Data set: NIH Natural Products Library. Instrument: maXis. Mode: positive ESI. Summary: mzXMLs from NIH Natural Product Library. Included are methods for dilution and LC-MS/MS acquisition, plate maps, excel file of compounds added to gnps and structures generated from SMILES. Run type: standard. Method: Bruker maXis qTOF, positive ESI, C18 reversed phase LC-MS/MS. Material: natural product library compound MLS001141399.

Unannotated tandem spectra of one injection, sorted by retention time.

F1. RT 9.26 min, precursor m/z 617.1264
136.9304; 14 | 145.8465; 15 | 162.9342; 19 | 164.9309; 16 | 167.0283; 14 | 168.9376; 17 |
174.1058; 14 | 197.0512; 15 | 202.9638; 21 | 204.9800; 20 | 216.9861; 21 | 221.0888; 14 |
222.9491; 15 | 228.9785; 14 | 232.9978; 15 | 240.9598; 100 | 242.9557; 57 | 279.0615; 14 |
328.7351; 14 | 329.1100; 25 | 331.1039; 29 | 403.1406; 22 | 409.1416; 19 | 411.1453; 14 |
537.3947; 17 | 577.3347; 31 | 579.3297; 27 | 585.5795; 15

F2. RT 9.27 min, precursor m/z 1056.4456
537.3936; 100 | 538.3972; 86 | 539.3954; 38 | 540.3961; 12 | 541.3997; 2

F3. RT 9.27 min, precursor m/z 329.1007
102.9165; 59 | 116.9307; 81 | 118.9217; 25 | 126.9756; 26 | 134.9420; 100 | 134.9695; 38 |
136.9361; 26 | 143.0026; 32 | 146.0412; 25 | 146.9336; 26 | 148.9344; 49 | 152.9936; 31 |
158.9740; 26 | 160.9324; 29 | 162.9352; 55 | 162.9712; 26 | 164.9311; 78 | 166.9254; 25 |
167.0360; 25 | 180.9433; 36 | 182.9428; 32 | 189.0515; 29 | 202.9684; 31 | 210.9527; 27 |
218.9871; 39 | 222.0032; 29 | 232.9915; 27 | 327.0917; 28

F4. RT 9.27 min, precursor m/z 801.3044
158.9564; 31 | 170.1785; 31 | 180.9408; 52 | 192.9601; 34 | 218.8739; 36 | 219.0029; 38 |
232.0334; 33 | 276.9013; 31 | 287.0657; 31 | 290.8195; 40 | 291.0854; 37 | 306.9764; 31 |
329.9017; 38 | 401.1515; 33 | 403.1529; 41 | 459.7855; 54 | 513.1096; 35 | 537.3887; 42 |
538.3871; 42 | 542.8646; 39 | 543.3669; 63 | 543.8712; 34 | 544.3767; 100 | 544.8890; 61 |
545.3747; 39 | 677.3327; 32 | 749.3643; 42 | 750.3611; 71

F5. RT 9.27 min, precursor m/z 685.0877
99.9832; 39 | 173.0734; 100 | 180.9418; 35 | 226.9501; 34 | 235.0597; 31 | 248.9444; 28 |
252.0535; 35 | 298.2587; 44 | 332.8400; 25 | 364.0050; 37 | 400.1555; 38 | 400.7529; 59 |
425.7744; 43 | 449.7705; 40 | 459.9022; 35 | 473.0815; 35 | 488.8379; 20 | 518.0445; 21 |
533.9286; 36 | 537.3959; 94 | 537.8818; 19 | 538.3751; 54 | 538.4079; 23 | 539.3976; 36 |
540.7706; 53 | 603.4274; 34 | 619.3272; 17 | 683.4258; 33

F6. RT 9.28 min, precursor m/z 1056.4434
537.3930; 100 | 538.3963; 92 | 539.3948; 38 | 540.3964; 10 | 541.3912; 3

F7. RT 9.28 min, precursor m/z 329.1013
102.9151; 25 | 104.9127; 23 | 116.9304; 42 | 134.9428; 47 | 144.9169; 24 | 148.9634; 30 |
158.9752; 25 | 162.9367; 100 | 164.9275; 22 | 167.0153; 24 | 177.0197; 26 | 180.9457; 52 |
181.0541; 22 | 181.9577; 23 | 182.9419; 24 | 184.9500; 29 | 188.9556; 24 | 194.9724; 21 |
200.9564; 21 | 202.9731; 23 | 216.9787; 46 | 218.9709; 35 | 219.8613; 27 | 220.9712; 24 |
233.0165; 22 | 234.9940; 21 | 236.9522; 25 | 245.0220; 21

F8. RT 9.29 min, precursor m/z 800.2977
143.0096; 34 | 144.9248; 37 | 153.0206; 40 | 212.9344; 44 | 219.0019; 70 | 220.9758; 41 |
224.9873; 48 | 225.9945; 43 | 238.8985; 48 | 243.9421; 39 | 254.8765; 37 | 291.0807; 53 |
301.0768; 46 | 305.0926; 32 | 332.1139; 33 | 355.8490; 36 | 452.6873; 38 | 459.7867; 45 |
493.1461; 38 | 494.1411; 35 | 537.3967; 56 | 543.3782; 100 | 543.8778; 34 | 544.3592; 47 |
566.4966; 34 | 680.3358; 40 | 749.3356; 33 | 749.4081; 38

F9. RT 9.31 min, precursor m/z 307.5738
110.9198; 41 | 134.9370; 35 | 144.9415; 30 | 147.9110; 34 | 148.9196; 30 | 152.9984; 49 |
155.0088; 31 | 160.9422; 30 | 160.9750; 46 | 162.9371; 100 | 170.9801; 42 | 177.0381; 45 |
180.0325; 48 | 184.8551; 43 | 194.9306; 51 | 206.9793; 34 | 217.9794; 30 | 218.9679; 47 |
219.0189; 35 | 221.8606; 38 | 231.0035; 36 | 232.9557; 35 | 237.1451; 34 | 266.1706; 47 |
272.1590; 36 | 305.1741; 5

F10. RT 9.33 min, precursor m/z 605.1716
158.9630; 23 | 200.0013; 13 | 200.9819; 14 | 218.9917; 6 | 220.9783; 17 | 222.9829; 10 |
226.9441; 15 | 230.9312; 19 | 309.0617; 12 | 316.7860; 7 | 347.7414; 4 | 403.1670; 13 |
491.7067; 12 | 533.3264; 5 | 537.3928; 100 | 537.4864; 11 | 538.3961; 32 | 538.4496; 12 |
538.8376; 4 | 539.3936; 47 | 539.9193; 5 | 540.3726; 10 | 582.3235; 21 | 603.3687; 8

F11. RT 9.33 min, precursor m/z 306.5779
114.0715; 16 | 114.9319; 41 | 116.9269; 36 | 131.9781; 36 | 134.9429; 100 | 144.9585; 45 |
160.9196; 36 | 160.9525; 29 | 162.9432; 35 | 164.8082; 50 | 164.9436; 32 | 165.1942; 46 |
180.9412; 73 | 182.9445; 69 | 186.9476; 36 | 186.9884; 35 | 190.9692; 34 | 212.2352; 47 |
213.2454; 59 | 214.2464; 37 | 222.9977; 25 | 250.1014; 22 | 250.9078; 43 | 304.2764; 12

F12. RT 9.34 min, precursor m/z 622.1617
118.9999; 42 | 145.0997; 48 | 164.9370; 39 | 167.9401; 39 | 168.9139; 36 | 168.9371; 34 |
170.9427; 36 | 173.0151; 43 | 176.9351; 38 | 182.9457; 36 | 218.9711; 35 | 220.9990; 34 |
221.9706; 35 | 233.0015; 40 | 240.9621; 100 | 242.9516; 37 | 242.9595; 34 | 242.9710; 44 |
243.9612; 53 | 247.0161; 34 | 249.0229; 38 | 291.0639; 41 | 411.4816; 41 | 539.4061; 54 |
551.0941; 38 | 577.3298; 55 | 578.3175; 37 | 579.3470; 58

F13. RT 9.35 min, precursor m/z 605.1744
129.9874; 37 | 130.1077; 11 | 160.8365; 34 | 162.9409; 47 | 180.9474; 34 | 220.9875; 41 |
249.9506; 43 | 250.9648; 32 | 316.8359; 26 | 318.8158; 28 | 329.1037; 45 | 369.2070; 28 |
405.8253; 36 | 416.8366; 42 | 441.1096; 38 | 452.6712; 24 | 491.2969; 5 | 530.8524; 9 |
537.3958; 100 | 538.2517; 30 | 538.3899; 26 | 538.5888; 21 | 539.4021; 35 | 565.0963; 28

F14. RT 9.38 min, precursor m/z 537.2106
105.8890; 85 | 126.9533; 61 | 128.9502; 79 | 162.9761; 75 | 169.0434; 66 | 175.9887; 75 |
191.9359; 64 | 216.9797; 69 | 236.0007; 93 | 236.8208; 66 | 253.0095; 82 | 300.8804; 66 |
315.8163; 62 | 324.9358; 69 | 327.8522; 70 | 339.1661; 77 | 349.7821; 70 | 370.2156; 69 |
371.2020; 67 | 385.1758; 66 | 387.7130; 67 | 401.8017; 82 | 406.2663; 100 | 431.0806; 67 |
448.8722; 80 | 493.3900; 79 | 529.2393; 70 | 535.3234; 62

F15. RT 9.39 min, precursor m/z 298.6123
117.9601; 34 | 126.9518; 29 | 139.1143; 32 | 144.9646; 62 | 168.9761; 35 | 174.9052; 28 |
178.0063; 39 | 184.9935; 11 | 185.8608; 24 | 202.8713; 22 | 206.8823; 7 | 208.9169; 29 |
216.9832; 96 | 217.0112; 15 | 218.0210; 9 | 218.7445; 14 | 219.0154; 25 | 232.9257; 25 |
234.9996; 100 | 235.9945; 31 | 238.8958; 35 | 238.9942; 27 | 252.8795; 24 | 253.1766; 42 |
256.8092; 24 | 279.1847; 16

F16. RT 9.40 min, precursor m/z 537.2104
120.0052; 68 | 144.9562; 64 | 162.9764; 64 | 178.9024; 68 | 201.7701; 71 | 203.9244; 60 |
214.9142; 55 | 218.9801; 56 | 232.9319; 73 | 233.0716; 65 | 234.9623; 56 | 235.0022; 56 |
247.9189; 53 | 247.9471; 68 | 255.0072; 69 | 293.2924; 55 | 320.7768; 53 | 332.8693; 60 |
334.1233; 60 | 337.1354; 55 | 354.8741; 100 | 365.1378; 61 | 403.1754; 61 | 408.3149; 57 |
469.7679; 81 | 471.1360; 59 | 493.9428; 65 | 504.2448; 63

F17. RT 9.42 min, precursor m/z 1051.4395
109.8786; 2 | 110.0727; 2 | 126.8816; 3 | 131.1564; 2 | 229.1504; 2 | 230.0038; 2 |
316.8890; 3 | 361.4164; 3 | 375.8795; 2 | 381.6781; 2 | 392.7060; 2 | 420.0487; 2 |
445.2658; 2 | 446.8421; 2 | 464.0906; 3 | 499.1450; 2 | 537.2593; 2 | 537.3218; 2 |
537.3935; 100 | 538.3970; 30 | 539.4005; 14 | 540.3907; 2 | 541.4129; 2 | 541.6276; 2 |
726.2217; 2 | 900.5054; 2 | 970.4734; 2

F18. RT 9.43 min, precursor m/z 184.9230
96.9361; 26 | 98.9621; 93 | 100.9548; 100 | 100.9748; 28 | 101.9539; 38 | 112.9625; 30 |
114.9512; 27 | 114.9917; 32 | 116.9507; 32 | 116.9740; 42 | 117.9623; 43 | 118.9392; 24 |
118.9659; 67 | 118.9848; 32 | 126.9664; 62 | 128.9610; 43 | 130.0668; 39 | 145.9500; 30 |
156.0815; 30 | 160.9526; 25 | 161.9819; 26 | 169.0743; 41 | 171.0808; 48 | 171.1120; 36 |
171.9801; 25

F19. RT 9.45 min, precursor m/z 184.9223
98.9626; 100 | 100.9348; 30 | 100.9601; 46 | 101.9498; 42 | 101.9642; 47 | 105.0327; 40 |
113.9611; 26 | 114.9584; 42 | 116.9733; 90 | 118.9675; 56 | 126.9697; 35 | 128.0613; 21 |
128.9728; 46 | 130.9513; 43 | 132.9540; 46 | 137.9759; 53 | 141.9575; 35 | 142.9956; 35 |
143.0718; 36 | 143.9754; 50 | 144.8963; 36 | 158.9565; 40 | 165.0256; 5 | 169.0693; 11 |
182.0896; 34

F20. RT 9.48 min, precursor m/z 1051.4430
129.0542; 5 | 201.0386; 4 | 240.9552; 5 | 298.1250; 4 | 307.0918; 4 | 356.8866; 3 |
367.9194; 6 | 388.8269; 3 | 502.6061; 4 | 506.8628; 5 | 511.6731; 5 | 533.7499; 3 |
537.3185; 4 | 537.3939; 100 | 537.5732; 3 | 538.3940; 22 | 539.3945; 12 | 540.3779; 4 |
540.4149; 5 | 541.3591; 4 | 541.4147; 4 | 551.4825; 4 | 565.4607; 4 | 712.7158; 4 |
736.5887; 5 | 816.6696; 4 | 901.9995; 4 | 919.6888; 4

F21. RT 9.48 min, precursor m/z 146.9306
96.0447; 6 | 103.9583; 100 | 121.9711; 38

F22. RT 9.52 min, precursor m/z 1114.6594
98.9946; 8 | 113.0704; 7 | 136.0910; 13 | 148.9806; 17 | 164.0528; 3 | 178.0222; 10 |
192.0103; 11 | 194.0341; 100 | 194.2396; 3 | 195.0392; 10 | 196.0326; 44 | 197.0289; 11 |
204.0294; 12 | 392.4376; 7 | 519.3410; 6 | 694.2765; 16 | 719.6606; 4 | 813.4358; 7 |
837.5261; 11 | 903.5414; 8 | 952.5634; 8 | 1001.4816; 6

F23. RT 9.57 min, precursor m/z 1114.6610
100.0232; 8 | 149.0124; 10 | 158.8438; 8 | 165.0079; 7 | 174.0064; 10 | 176.0285; 6 |
177.0387; 11 | 178.0251; 10 | 192.0177; 8 | 194.0344; 100 | 194.1206; 7 | 194.1489; 5 |
194.2094; 5 | 195.0409; 13 | 196.0361; 68 | 197.0460; 8 | 214.0079; 13 | 221.9828; 8 |
229.9678; 11 | 277.1536; 10 | 663.1691; 5 | 824.5951; 6 | 831.4905; 9 | 911.5352; 12 |
943.9601; 5 | 960.5856; 6 | 988.4066; 6 | 1004.9567; 5

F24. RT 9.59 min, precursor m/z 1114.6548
105.0999; 12 | 114.1034; 7 | 150.9912; 8 | 152.9888; 9 | 159.9668; 8 | 172.0218; 8 |
177.0208; 13 | 178.0196; 10 | 194.0354; 100 | 195.0311; 9 | 196.0324; 66 | 197.0373; 8 |
202.0215; 9 | 206.0272; 6 | 250.1833; 12 | 789.9881; 9 | 823.5428; 10 | 837.9354; 6 |
883.2387; 6 | 904.4034; 8 | 907.5424; 6 | 910.5668; 7 | 913.9331; 9 | 938.7380; 7 |
961.3494; 9 | 972.4147; 11 | 990.7532; 8 | 1077.6785; 6

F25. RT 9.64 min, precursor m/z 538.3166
172.8605; 78 | 178.9499; 82 | 201.8206; 93 | 215.8981; 69 | 238.0808; 89 | 254.8859; 58 |
308.8130; 80 | 361.2833; 62 | 380.7214; 51 | 391.2866; 67 | 395.4709; 64 | 413.1907; 75 |
422.2576; 82 | 435.2469; 85 | 435.3175; 69 | 436.2024; 84 | 438.9084; 96 | 440.7450; 62 |
447.7290; 100 | 448.7702; 75 | 451.1766; 80 | 457.1060; 76 | 462.7829; 89 | 473.1113; 62 |
476.7025; 87 | 514.7333; 65 | 516.6904; 51 | 523.2574; 60

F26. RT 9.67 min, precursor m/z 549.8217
115.0193; 64 | 133.9701; 70 | 151.9761; 64 | 155.9793; 64 | 166.0244; 56 | 184.9473; 61 |
232.9345; 61 | 260.0468; 80 | 265.7845; 56 | 276.7819; 66 | 323.2192; 100 | 334.8289; 59 |
353.6860; 78 | 360.9318; 58 | 370.2397; 84 | 373.3058; 84 | 373.7635; 69 | 373.8367; 64 |
378.7475; 86 | 383.9438; 84 | 395.7601; 59 | 406.2939; 58 | 413.8547; 59 | 414.7905; 73 |
414.9283; 73 | 462.7232; 89 | 503.5918; 64 | 535.3826; 69

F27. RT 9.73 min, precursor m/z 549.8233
110.1165; 21 | 113.9674; 19 | 115.9593; 100 | 206.9682; 23 | 238.1180; 18 | 247.9344; 20 |
298.8951; 16 | 317.9491; 21 | 321.8541; 9 | 330.9583; 16 | 332.0128; 25 | 357.2512; 21 |
358.9120; 12 | 359.7798; 29 | 383.7493; 28 | 389.9302; 23 | 392.8478; 14 | 396.8659; 11 |
415.3302; 29 | 428.7077; 13 | 429.9490; 11 | 446.7704; 24 | 452.7640; 34 | 461.7523; 29 |
471.0968; 17 | 495.7401; 26 | 523.9550; 24 | 545.9482; 16

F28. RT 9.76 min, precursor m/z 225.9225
97.9676; 46 | 98.9590; 38 | 99.8917; 42 | 99.9673; 41 | 105.9299; 100 | 106.9566; 70 |
113.9658; 49 | 114.9575; 43 | 117.9342; 55 | 126.9734; 62 | 128.9592; 39 | 131.9713; 41 |
144.9178; 42 | 146.9639; 35 | 147.1739; 48 | 156.9703; 57 | 160.9071; 66 | 163.9354; 40 |
167.0644; 39 | 167.9170; 39 | 168.8674; 55 | 176.9854; 48 | 181.0704; 41 | 182.0868; 37 |
185.9611; 45 | 186.1050; 51 | 187.9750; 53 | 196.9172; 45

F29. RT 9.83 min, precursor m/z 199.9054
114.9534; 35 | 116.9740; 47 | 117.9365; 45 | 120.9534; 32 | 122.9519; 57 | 131.9772; 37 |
132.0812; 15 | 135.9426; 30 | 137.9666; 27 | 138.9679; 45 | 141.9675; 39 | 150.9525; 44 |
152.9594; 31 | 156.9780; 100 | 158.9792; 23 | 163.1112; 39 | 164.9184; 39 | 168.9245; 43 |
174.9791; 46 | 175.0238; 13

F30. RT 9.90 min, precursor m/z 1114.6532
121.9118; 28 | 164.0302; 34 | 190.0000; 33 | 192.0190; 40 | 194.0350; 100 | 195.0370; 32 |
196.0318; 61 | 197.0460; 18 | 230.2366; 25 | 302.0748; 4 | 378.9810; 12 | 523.3046; 24 |
645.7566; 8 | 789.0275; 13 | 820.6168; 7 | 823.1444; 29 | 891.4454; 17 | 941.8459; 26 |
986.6932; 22

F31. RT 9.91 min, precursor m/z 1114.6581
132.0835; 18 | 150.9892; 14 | 163.8593; 32 | 182.0508; 2 | 192.0161; 17 | 194.0345; 100 |
195.0339; 21 | 196.0313; 93 | 197.0235; 13 | 197.0431; 23 | 282.1123; 2 | 291.8940; 3 |
565.2905; 13 | 661.6628; 13 | 804.5154; 7 | 815.1746; 2 | 819.5959; 12 | 855.0935; 9 |
922.0002; 11 | 926.8734; 12 | 981.4418; 11 | 1029.4769; 13 | 1073.5868; 12

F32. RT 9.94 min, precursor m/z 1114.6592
123.9373; 28 | 193.0127; 10 | 194.0309; 100 | 194.0594; 14 | 195.0332; 29 | 195.9660; 28 |
196.0316; 59 | 199.9957; 20 | 204.0323; 29 | 354.8626; 18 | 519.4749; 3 | 550.7906; 13 |
623.6639; 25 | 690.5321; 19 | 752.5216; 14 | 766.6570; 17 | 813.6062; 29 | 921.4573; 11 |
923.6638; 6 | 927.9816; 9 | 946.4492; 17 | 986.4789; 3 | 999.9016; 23 | 1018.8138; 3 |
1022.5526; 10

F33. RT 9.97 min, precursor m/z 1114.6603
194.0151; 31 | 194.0408; 93 | 195.0338; 31 | 196.0320; 100 | 221.9441; 4 | 520.2806; 53 |
541.6276; 33 | 600.0519; 4 | 721.2156; 4 | 739.8059; 30 | 742.7429; 20 | 768.5653; 23 |
840.0744; 13 | 939.9400; 24 | 945.1208; 16
